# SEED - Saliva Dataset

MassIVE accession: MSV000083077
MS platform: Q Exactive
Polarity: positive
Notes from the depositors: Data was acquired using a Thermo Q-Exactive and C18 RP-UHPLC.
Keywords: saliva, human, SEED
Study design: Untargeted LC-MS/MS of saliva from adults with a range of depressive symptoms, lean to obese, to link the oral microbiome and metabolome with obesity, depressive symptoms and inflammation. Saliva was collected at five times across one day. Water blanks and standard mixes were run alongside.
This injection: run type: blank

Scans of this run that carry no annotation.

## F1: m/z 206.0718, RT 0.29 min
[84.9598]=87;
[106.1127]=21;
[116.0535]=34;
[147.0813]=25;
[206.0719]=100

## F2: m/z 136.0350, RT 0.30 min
[56.9652]=3;
[72.9946]=1;
[77.8836]=1;
[79.0545]=3;
[80.9927]=2;
[84.9597]=1;
[91.0541]=6;
[94.8993]=2;
[95.0082]=2;
[97.0076]=11;
[99.0033]=13;
[104.0088]=2;
[107.0854]=3;
[108.0813]=1;
[111.0228]=2;
[113.0189]=39;
[122.0193]=100;
[123.0231]=1;
[125.0192]=1;
[136.0351]=24

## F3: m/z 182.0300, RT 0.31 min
[72.9376]=2;
[102.9485]=3;
[113.9636]=7;
[116.9662]=18;
[130.9818]=14;
[141.9585]=2;
[144.9975]=8;
[155.9748]=9;
[156.9974]=3;
[158.0168]=2;
[159.0132]=100;
[160.0147]=6;
[175.0087]=2;
[176.9806]=4;
[177.9567]=3

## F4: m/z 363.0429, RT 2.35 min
[69.8840]=3;
[79.9211]=3;
[84.9597]=4;
[102.9203]=3;
[180.0441]=5;
[198.0551]=3;
[208.0394]=25;
[214.0121]=3;
[226.0509]=6;
[260.0020]=4;
[335.0479]=31;
[353.0588]=100;
[354.0593]=4;
[363.0435]=35

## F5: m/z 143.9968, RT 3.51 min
[56.9652]=5;
[70.0129]=1;
[71.9521]=1;
[78.9972]=3;
[79.0180]=15;
[84.9598]=72;
[88.0232]=8;
[97.0076]=14;
[102.0129]=1;
[102.9702]=14;
[104.0086]=3;
[116.0017]=2;
[120.0235]=26;
[120.9808]=4;
[121.9663]=7;
[122.0192]=100;
[125.9868]=1;
[134.0128]=3;
[140.0298]=2

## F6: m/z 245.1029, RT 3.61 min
[50.9555]=5;
[78.8727]=6;
[84.9600]=9;
[86.9764]=5;
[94.9668]=6;
[98.9188]=6;
[111.9904]=5;
[173.0577]=31;
[230.0813]=14;
[240.9080]=8;
[245.1026]=100

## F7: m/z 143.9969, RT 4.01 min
[56.9652]=3;
[71.9522]=1;
[78.9972]=3;
[79.0180]=14;
[84.9598]=84;
[88.0232]=9;
[88.0757]=2;
[97.0076]=12;
[97.9911]=1;
[101.9497]=1;
[102.9703]=13;
[103.9553]=1;
[104.0085]=2;
[116.0021]=3;
[116.9972]=1;
[117.0700]=1;
[120.0236]=22;
[120.9808]=5;
[121.9661]=10;
[122.0192]=100;
[134.0126]=2

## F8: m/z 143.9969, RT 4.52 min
[56.9653]=5;
[62.9294]=1;
[70.0128]=3;
[71.9520]=1;
[78.9973]=3;
[79.0180]=16;
[84.9599]=80;
[88.0234]=8;
[97.0078]=10;
[102.9703]=14;
[103.9557]=1;
[104.0087]=2;
[116.0020]=3;
[120.0237]=20;
[120.9808]=5;
[121.9662]=15;
[122.0193]=100;
[125.9863]=1;
[134.0125]=3;
[140.0298]=3

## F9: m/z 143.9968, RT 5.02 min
[56.9652]=5;
[62.9294]=4;
[70.0129]=1;
[71.9522]=1;
[79.0181]=18;
[84.9598]=82;
[88.0232]=11;
[97.0077]=10;
[101.9500]=2;
[102.0131]=1;
[102.9703]=16;
[103.9555]=3;
[104.0087]=1;
[116.0019]=3;
[116.9720]=1;
[120.0237]=15;
[120.9809]=5;
[121.9662]=27;
[122.0193]=100;
[134.0126]=3;
[137.9707]=1;
[140.0300]=1

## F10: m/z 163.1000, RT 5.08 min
[72.9373]=27;
[84.9599]=3;
[90.9478]=8;
[93.0700]=4;
[100.0243]=16;
[105.0336]=7;
[107.0854]=14;
[113.9637]=100;
[116.9664]=6;
[121.0647]=4;
[131.9743]=40;
[135.1165]=4;
[139.9820]=19;
[140.0300]=21;
[140.9723]=6;
[154.9902]=4;
[163.0979]=71

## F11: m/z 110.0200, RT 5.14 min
[69.0451]=4;
[72.9374]=3;
[77.9989]=9;
[81.0336]=3;
[81.0699]=2;
[83.0605]=2;
[86.0066]=2;
[87.0042]=100;
[88.0043]=10;
[90.9478]=3;
[93.0449]=3;
[96.0094]=12;
[97.0096]=6;
[100.0245]=2;
[105.0033]=4

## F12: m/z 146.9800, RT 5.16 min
[54.0572]=2;
[55.9350]=3;
[64.9276]=22;
[65.0818]=2;
[88.9530]=3;
[91.0542]=5;
[97.0079]=5;
[105.0703]=3;
[105.9538]=6;
[119.0851]=5;
[122.0193]=15;
[123.0231]=4;
[123.9644]=100;
[124.0151]=80;
[128.9507]=4;
[130.0289]=4;
[142.0257]=5

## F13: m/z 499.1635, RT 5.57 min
[56.9653]=7;
[97.9047]=5;
[98.9755]=61;
[100.1368]=5;
[116.9861]=28;
[124.9910]=32;
[143.0016]=100;
[161.0123]=77;
[173.0130]=10;
[185.0120]=57;
[197.8447]=6;
[203.0224]=8;
[211.0644]=6;
[251.0591]=41;
[259.0633]=8;
[275.2291]=6;
[277.0752]=32;
[295.0849]=7;
[365.0913]=9;
[453.1599]=12;
[471.1685]=31;
[499.1673]=44

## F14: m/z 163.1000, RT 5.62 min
[55.9348]=4;
[71.9295]=3;
[72.9374]=35;
[89.9399]=1;
[90.9477]=14;
[99.9479]=2;
[100.0244]=7;
[113.9637]=100;
[115.9423]=1;
[118.0351]=4;
[121.0651]=2;
[121.9566]=2;
[122.0716]=2;
[131.9742]=43;
[133.9535]=4;
[135.0805]=1;
[136.0870]=2;
[139.9819]=5;
[140.0297]=6;
[140.9722]=6;
[154.9905]=5;
[163.0979]=35

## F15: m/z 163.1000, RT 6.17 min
[55.9348]=1;
[71.9295]=4;
[72.9373]=30;
[89.9398]=2;
[90.9478]=12;
[100.0244]=5;
[108.9584]=1;
[113.9637]=100;
[115.9427]=1;
[118.0348]=2;
[123.0789]=1;
[125.9608]=1;
[131.9741]=38;
[133.9531]=2;
[140.9726]=3;
[154.9899]=4;
[163.0977]=32

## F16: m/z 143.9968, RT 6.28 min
[56.9653]=5;
[61.9281]=1;
[62.9295]=15;
[70.0129]=8;
[79.0180]=38;
[84.9598]=55;
[88.0232]=17;
[97.0075]=2;
[101.9499]=1;
[102.9703]=11;
[103.9556]=9;
[116.9720]=7;
[120.0234]=2;
[120.9651]=8;
[120.9807]=1;
[121.9661]=100;
[122.0192]=37;
[132.9671]=1;
[134.0124]=2;
[140.0301]=1

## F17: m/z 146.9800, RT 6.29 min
[64.9276]=18;
[105.9535]=9;
[119.0854]=2;
[122.0189]=1;
[123.9643]=100;
[124.0149]=19;
[128.9502]=2;
[130.0287]=2;
[142.0252]=2;
[146.9805]=5

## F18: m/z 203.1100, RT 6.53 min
[59.0760]=5;
[91.9117]=8;
[111.9684]=25;
[147.0821]=7;
[161.0963]=26;
[185.0965]=25;
[203.1067]=100

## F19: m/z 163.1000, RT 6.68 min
[55.9349]=2;
[71.9296]=4;
[71.9407]=1;
[72.9374]=31;
[89.9401]=2;
[90.9478]=12;
[100.0246]=4;
[105.0335]=6;
[107.9502]=1;
[108.9583]=1;
[113.9637]=100;
[118.0349]=1;
[122.0716]=1;
[125.9606]=1;
[131.9742]=49;
[133.9535]=2;
[136.0867]=1;
[139.9822]=1;
[146.0712]=1;
[154.9900]=1;
[163.0979]=37

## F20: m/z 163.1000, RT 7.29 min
[55.9348]=3;
[71.9296]=4;
[71.9404]=1;
[72.9374]=33;
[90.9476]=14;
[99.9478]=1;
[100.0241]=3;
[105.0335]=1;
[107.9503]=2;
[108.9582]=1;
[112.9668]=3;
[113.9637]=100;
[122.0711]=3;
[123.0792]=3;
[125.9611]=1;
[131.9742]=48;
[133.9537]=3;
[154.9906]=4;
[163.0978]=37

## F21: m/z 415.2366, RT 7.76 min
[119.0852]=5;
[177.0069]=5;
[231.9673]=6;
[295.1947]=26;
[313.2047]=100;
[331.2149]=74;
[369.2291]=18;
[415.2356]=8

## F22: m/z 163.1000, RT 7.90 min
[55.9348]=3;
[71.9295]=3;
[71.9404]=2;
[72.9374]=32;
[90.9477]=12;
[99.9482]=1;
[100.0242]=1;
[105.0333]=4;
[107.9504]=1;
[108.9579]=3;
[112.9666]=3;
[113.9637]=100;
[115.9430]=1;
[122.0710]=4;
[123.0788]=3;
[125.9609]=1;
[130.9771]=1;
[131.9742]=44;
[133.9534]=3;
[136.0867]=2;
[154.9900]=4;
[163.0977]=44

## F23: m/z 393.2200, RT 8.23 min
[64.9775]=4;
[307.1344]=19;
[309.1498]=26;
[311.1657]=23;
[327.1610]=16;
[329.1767]=100;
[330.1791]=5;
[347.1882]=38;
[352.1925]=4

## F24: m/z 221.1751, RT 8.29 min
[50.0721]=3;
[56.9540]=4;
[81.0187]=27;
[94.0265]=19;
[113.9636]=10;
[116.1201]=4;
[138.9588]=47;
[156.9698]=100;
[162.1032]=5;
[162.1267]=5;
[179.9860]=5

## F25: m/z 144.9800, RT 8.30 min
[62.9295]=19;
[103.9556]=10;
[121.9662]=100;
[122.9697]=1;
[144.9821]=5

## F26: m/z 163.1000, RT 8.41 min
[55.9348]=3;
[71.9295]=3;
[72.9374]=32;
[89.9399]=1;
[90.9477]=12;
[105.0334]=3;
[107.9504]=1;
[108.9584]=2;
[112.9668]=3;
[113.9637]=100;
[122.0713]=4;
[123.0792]=2;
[123.0919]=1;
[131.9743]=44;
[133.9534]=1;
[136.0871]=3;
[154.9900]=5;
[163.0979]=64

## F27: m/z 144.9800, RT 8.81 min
[62.9294]=19;
[103.9556]=10;
[121.9661]=100;
[122.9697]=1;
[144.9822]=6

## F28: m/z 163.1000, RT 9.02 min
[55.9348]=2;
[71.9294]=4;
[72.9374]=26;
[82.0651]=1;
[90.9477]=11;
[95.0606]=2;
[105.0335]=2;
[107.9503]=1;
[113.9637]=96;
[115.9427]=2;
[121.0761]=1;
[122.0714]=8;
[123.0794]=7;
[131.9742]=38;
[133.9534]=2;
[135.0916]=2;
[136.0864]=2;
[140.0819]=2;
[146.0706]=1;
[147.0915]=2;
[154.9901]=4;
[163.0977]=100

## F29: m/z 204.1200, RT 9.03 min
[63.9648]=1;
[72.9374]=7;
[90.9475]=1;
[113.9637]=100;
[122.0711]=3;
[131.9742]=45;
[153.1030]=1;
[154.9905]=10;
[162.0660]=1;
[162.1025]=3;
[163.0980]=6;
[187.0978]=2;
[191.0443]=1;
[191.0979]=1

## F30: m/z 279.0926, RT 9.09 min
[124.0872]=9;
[149.0233]=8;
[204.0433]=9;
[219.0572]=31;
[279.0925]=100
